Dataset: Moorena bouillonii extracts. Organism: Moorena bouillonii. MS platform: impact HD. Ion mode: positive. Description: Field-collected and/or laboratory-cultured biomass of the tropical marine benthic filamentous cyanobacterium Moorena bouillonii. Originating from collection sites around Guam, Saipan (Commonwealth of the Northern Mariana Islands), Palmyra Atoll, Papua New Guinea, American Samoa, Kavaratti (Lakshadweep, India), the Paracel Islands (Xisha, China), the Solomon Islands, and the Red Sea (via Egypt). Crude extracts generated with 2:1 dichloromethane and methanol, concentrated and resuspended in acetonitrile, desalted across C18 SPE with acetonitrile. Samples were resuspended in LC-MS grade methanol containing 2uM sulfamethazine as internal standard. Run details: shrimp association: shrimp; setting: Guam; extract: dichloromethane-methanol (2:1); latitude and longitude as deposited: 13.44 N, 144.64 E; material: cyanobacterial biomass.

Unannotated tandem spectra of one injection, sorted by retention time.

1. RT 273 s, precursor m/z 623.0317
strong (>30%): 477.9859 540.0040 623.0317
medium (5-30%): 289.9311 331.9435 351.9506 393.9640 413.9702 415.9664 455.9835 457.9799 475.9903 541.0068 558.0155
weak (<5%): 290.9164 291.9261 353.9473 373.9564 395.9604 478.9829

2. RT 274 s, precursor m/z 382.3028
strong (>30%): 300.2209 382.3033
medium (5-30%): 159.0942 173.1118 301.2235
weak (<5%): 83.0538 100.0818 109.0738 114.0638 117.0433 131.0605 133.0762 134.0794 143.0631 157.0784 160.0979 171.0961 174.1140 185.1122 187.1289 199.1291 213.1476 223.1318 255.1949 258.1712 265.1795 302.2254 364.3483

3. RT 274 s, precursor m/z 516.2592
strong (>30%): 362.2969 398.2751 444.3030
medium (5-30%): 363.3006 399.2787 400.2732 445.3067 480.2807 482.2790
weak (<5%): 364.3040 401.2764 434.2529 436.2502 446.3094 481.2842

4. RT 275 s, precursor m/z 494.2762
strong (>30%): 362.2972 398.2747 426.2713
medium (5-30%): 102.0620 162.0904 363.3000 390.2934 399.2779 400.2733 401.2763 427.2737 428.2696 434.2524 435.2567 436.2503 458.2979 462.2485 464.2467 494.2760
weak (<5%): 130.0607 131.0446 144.0778 384.2590 391.2964 429.2703 437.2540 460.2954 463.2532

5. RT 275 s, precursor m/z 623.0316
strong (>30%): 477.9854 540.0041 623.0317
medium (5-30%): 331.9441 351.9522 393.9626 413.9711 415.9654 455.9817 457.9783 475.9897 541.0072 558.0148
weak (<5%): 269.9225 289.9305 353.9480

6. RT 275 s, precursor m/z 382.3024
strong (>30%): 300.2205 382.3031
medium (5-30%): 159.0945 173.1115 301.2245
weak (<5%): 107.0561 109.0726 114.0619 117.0432 131.0596 133.0759 143.0617 147.0921 157.0768 160.0976 171.0975 174.1148 185.1124 186.1148 187.1274 199.1285 213.1452 223.1335 225.1441 241.1429 255.1956 302.2279 364.3499

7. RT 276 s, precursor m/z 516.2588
strong (>30%): 362.2968 398.2750
medium (5-30%): 363.3004 399.2785 400.2731 401.2761 444.3031 480.2804 481.2843 482.2784
weak (<5%): 364.3023 434.2531 436.2512 445.3065

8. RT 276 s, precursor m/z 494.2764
strong (>30%): 398.2750 426.2710
medium (5-30%): 102.0623 162.0902 362.2971 363.2997 390.2930 399.2786 400.2728 401.2761 427.2748 428.2698 434.2525 435.2563 436.2505 462.2489 464.2459
weak (<5%): 130.0606 131.0445 144.0778 384.2572 391.2963 429.2721 437.2550 458.2978 460.2977 463.2521 494.2764

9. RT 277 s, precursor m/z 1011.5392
strong (>30%): 480.2810 482.2795 516.2587
medium (5-30%): 398.2751 400.2729 444.3033 445.3067 481.2846 483.2821 517.2627 518.2563 519.2593
weak (<5%): 362.2964 399.2780 401.2758 434.2536 436.2513 484.2837 520.2551

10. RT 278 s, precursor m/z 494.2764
strong (>30%): 398.2750 426.2710
medium (5-30%): 102.0622 162.0900 362.2974 363.3007 390.2929 399.2786 400.2727 401.2761 427.2745 428.2695 434.2527 436.2502 462.2487
weak (<5%): 130.0608 144.0781 156.0793 163.0936 384.2582 391.2966 429.2717 435.2559 437.2537 458.2983 463.2517 464.2470 494.2762

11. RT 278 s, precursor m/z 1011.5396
strong (>30%): 480.2810 482.2796 516.2584
medium (5-30%): 398.2748 400.2727 444.3031 481.2843 483.2820 517.2610 518.2567 519.2594
weak (<5%): 362.2956 399.2787 401.2767 434.2513 436.2500 445.3078 520.2551

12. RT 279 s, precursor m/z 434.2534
strong (>30%): 398.2750
medium (5-30%): 100.0827 167.9729 362.2961 363.2971 396.2025 398.2075 399.2105 399.2785 400.2738 401.2859 434.2552
weak (<5%): 114.1005 169.0327 182.0444 338.3006 360.2271 366.2876 397.2065

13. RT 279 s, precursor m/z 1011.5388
strong (>30%): 480.2811 482.2797 516.2591
medium (5-30%): 398.2762 399.2799 400.2732 481.2838 483.2816 517.2614 518.2557
weak (<5%): 362.2938 401.2766 434.2514 436.2498 444.3013 445.3075 484.2874 519.2589 520.2538

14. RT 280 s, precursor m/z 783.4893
strong (>30%): 495.2899 496.2939 569.2924 637.3917 709.4158 783.4879
medium (5-30%): 243.0705 398.2761 400.2765 473.3016 482.2892 512.2856 544.2823 570.2967 584.3156 585.3143 616.3035 625.3613 638.3987 653.3956 654.3935 667.4094 668.3961 710.4205 765.4788 766.4897 781.4802
weak (<5%): 312.2491

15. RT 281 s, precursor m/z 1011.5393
strong (>30%): 480.2811 482.2787
medium (5-30%): 398.2749 399.2782 400.2728 481.2849 483.2816 516.2582 517.2617 518.2559 519.2596
weak (<5%): 401.2765 434.2535 436.2488 444.3018 520.2538

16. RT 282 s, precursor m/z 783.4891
strong (>30%): 495.2907 709.4158 710.4211 783.4875
medium (5-30%): 311.1713 311.2475 398.2758 432.3037 473.3100 480.2809 481.2833 496.2916 518.2568 569.2936 570.3027 584.3129 585.3237 637.3947 653.3846 697.4249 711.4227 737.4387 765.4769 781.4682
weak (<5%): 497.3070 751.4567 766.5063 781.4235

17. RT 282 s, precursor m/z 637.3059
strong (>30%): 337.0139 393.0811 525.1780 581.2402 637.3051
medium (5-30%): 147.0938 394.0827 469.1094 526.1814 582.2448 583.2454
weak (<5%): 139.0866 161.1081 162.9929 239.0309 260.9791 295.0978 338.0182 355.0227 398.2717 399.2716 480.2851 482.2711 527.1840 552.2699 553.2672 635.2776 635.3793

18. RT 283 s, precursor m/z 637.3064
strong (>30%): 337.0147 393.0796 525.1776 581.2422 582.2447 637.3038
medium (5-30%): 147.0936 338.0171 394.0835 469.1107 526.1817 583.2486
weak (<5%): 83.0177 105.0413 117.0428 148.0970 161.1124 239.0317 283.0978 295.0971 411.0884 413.0489 449.1437 470.1133 527.1812 552.2764 584.2506 635.3185

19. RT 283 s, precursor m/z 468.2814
strong (>30%): 432.3027
medium (5-30%): 105.0415 350.2961 364.0715 372.2799 433.3051
weak (<5%): 103.0230 106.0444 117.0427 166.9657 167.9730 223.0937 260.0091 286.0266 287.1320 301.1517 302.1479 366.0776 373.2850 384.1889 386.2867 390.0965 430.1591 434.3156 465.2386

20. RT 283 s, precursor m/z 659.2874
strong (>30%): 659.2889
medium (5-30%): 311.2476
weak (<5%): 95.0552 107.0562 117.0414 125.0697 157.1014 173.1096 245.0811 259.1375 277.2047 295.2181 317.2357 345.2315 347.2475 363.2516 369.2559 401.2087 455.2968 456.2979 639.4147 656.4144 657.2451 657.4103

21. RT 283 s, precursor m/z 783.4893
strong (>30%): 495.2899 709.4158 710.4178 783.4905
medium (5-30%): 311.2473 312.2505 496.2934 569.2932 570.2990 584.3140 637.3937 638.3905 653.3853 711.4203 765.4775
weak (<5%): 185.0255 243.0671 311.1694 473.3067 497.2955 597.3297 625.3677 639.3629 654.3864 667.4037 669.4121 766.4919 781.4929

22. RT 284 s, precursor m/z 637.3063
strong (>30%): 337.0139 393.0791 525.1782 581.2415 582.2452
medium (5-30%): 147.0933 394.0807 469.1128 526.1808 583.2465 637.3052
weak (<5%): 83.0183 148.0973 189.1457 227.0278 239.0321 240.0352 260.9784 295.0998 338.0193 355.0229 395.0844 413.0511 470.1167 527.1858 552.2733

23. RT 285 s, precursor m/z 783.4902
strong (>30%): 495.2892 709.4160 710.4207 783.4929
medium (5-30%): 293.1627 496.2939 569.2922 584.3092 637.3924 638.3947 653.3828 697.4102 711.4249 765.4720 766.4861 780.4497 781.5022
weak (<5%): 237.0971 311.2441 312.2514 473.3120 570.2965 585.3218 616.3071 639.3928 659.2889 780.4021 781.4063

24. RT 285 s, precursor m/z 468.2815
strong (>30%): 350.2953 432.3036 433.3060
medium (5-30%): 105.0418 117.0412 351.2990 372.2798 373.2851
weak (<5%): 93.0403 106.0453 118.0475 386.2754 394.1891 396.1852 430.1625 432.1639 434.3072 465.2389

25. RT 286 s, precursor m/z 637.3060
strong (>30%): 337.0141 393.0787 525.1785 581.2421 582.2456
medium (5-30%): 147.0931 239.0300 338.0179 394.0826 469.1147 526.1794 583.2490 637.3043
weak (<5%): 83.0178 159.0610 162.9933 174.9918 189.1455 227.0289 260.9775 295.1001 339.0178 355.0260 395.0885 449.1425 470.1161 527.1758 635.4100

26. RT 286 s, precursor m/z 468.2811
strong (>30%): 350.2974 432.3038
medium (5-30%): 351.2962 372.2751 433.3095 434.3114
weak (<5%): 95.0557 117.0432 119.0592 173.1102 373.2818 466.3582

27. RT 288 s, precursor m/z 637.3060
strong (>30%): 337.0137 393.0789 525.1783 581.2418 582.2445
medium (5-30%): 147.0936 239.0314 338.0173 394.0832 469.1155 526.1797 583.2469 637.3069
weak (<5%): 141.0447 148.0975 161.1107 227.0291 257.0436 260.9789 283.0951 295.0966 355.0267 413.0518 449.1428 470.1136 527.1885

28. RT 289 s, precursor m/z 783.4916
strong (>30%): 495.2915 709.4154 783.4881
medium (5-30%): 169.0810 237.0929 496.2942 710.4182 711.4240 766.4718 780.3837 781.4084 781.5037

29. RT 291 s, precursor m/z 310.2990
strong (>30%): 228.2157
medium (5-30%): 229.2187 310.2986
weak (<5%): 88.0448 95.0557 102.0608 116.0781 130.0959 230.2238

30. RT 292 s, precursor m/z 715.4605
strong (>30%): 715.4634
medium (5-30%): 283.2157 311.2487 465.3542 487.2483 488.2541 533.4199 534.4166 713.3344 713.4492
weak (<5%): 127.0133 135.0898 173.1094 229.1279 251.1850 252.1900 312.2503 325.2274 353.1267
